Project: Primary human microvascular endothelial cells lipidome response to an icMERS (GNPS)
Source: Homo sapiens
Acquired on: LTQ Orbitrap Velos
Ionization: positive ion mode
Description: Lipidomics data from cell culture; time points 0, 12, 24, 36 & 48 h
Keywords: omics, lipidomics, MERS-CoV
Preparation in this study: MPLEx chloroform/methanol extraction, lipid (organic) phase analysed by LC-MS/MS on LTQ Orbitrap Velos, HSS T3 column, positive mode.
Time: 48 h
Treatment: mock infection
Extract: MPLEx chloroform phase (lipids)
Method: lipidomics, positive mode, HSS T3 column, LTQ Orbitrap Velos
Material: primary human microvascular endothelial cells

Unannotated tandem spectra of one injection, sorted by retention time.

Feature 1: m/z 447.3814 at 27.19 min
tall, 50-100%: 429.4434 289.1858 391.2680
medium, 10-50%: 141.1021 307.1761 430.3687 431.1827 99.1049
short, 0-10%: 428.7554 411.4352

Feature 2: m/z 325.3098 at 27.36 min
tall, 50-100%: 325.3076
medium, 10-50%: 109.1012 123.1168 95.0853 111.1167 97.1009 307.2995 149.1325 137.1325 121.1011

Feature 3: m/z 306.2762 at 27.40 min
tall, 50-100%: 288.2248
medium, 10-50%: 289.1839 251.1540 137.1609 136.1449
short, 0-10%: 141.1570 192.1732 114.1362 271.1023 139.1654

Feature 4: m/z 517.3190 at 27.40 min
tall, 50-100%: 123.1164 461.2734 109.1010 149.0598 95.0851
medium, 10-50%: 443.2636 251.0473 445.1194 318.2222 411.0659

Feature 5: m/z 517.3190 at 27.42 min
tall, 50-100%: 499.4337
medium, 10-50%: 461.1020 500.3850 498.5240 405.3524 443.3691 459.4117 457.2570
short, 0-10%: 377.3968 481.4942

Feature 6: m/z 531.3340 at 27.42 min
tall, 50-100%: 419.3002
medium, 10-50%: 475.2610 140.1071 377.3021 265.1777 446.3600
short, 0-10%: 404.2766 309.1618 419.1935 473.3943

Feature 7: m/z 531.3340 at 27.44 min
tall, 50-100%: 419.3520 475.3021
medium, 10-50%: 513.4310 446.3860
short, 0-10%: 473.3723 514.5074 377.3528 457.3697 495.4699 441.4056

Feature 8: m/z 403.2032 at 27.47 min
tall, 50-100%: 347.1595
medium, 10-50%: 385.3662
short, 0-10%: 384.3828 217.1067 348.2236 291.1860 346.3478

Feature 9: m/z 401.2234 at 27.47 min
tall, 50-100%: 401.2241
medium, 10-50%: 311.2946 345.1617
short, 0-10%: 312.2979 383.3303 149.0601 289.0980

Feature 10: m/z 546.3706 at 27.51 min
tall, 50-100%: 529.3954
medium, 10-50%: 528.5090 391.4214 487.4724 459.3918
short, 0-10%: 488.5359 527.5153 511.4105 490.4211 510.3221

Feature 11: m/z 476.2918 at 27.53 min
tall, 50-100%: 459.2726
medium, 10-50%: 420.3518
short, 0-10%: 441.2624 291.1248 419.4257 363.3258

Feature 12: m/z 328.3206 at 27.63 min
tall, 50-100%: 328.3247 310.3107
medium, 10-50%: 298.3105 268.2998 212.2376 156.1749 300.3263
short, 0-10%: 267.2682 282.3155 280.2993
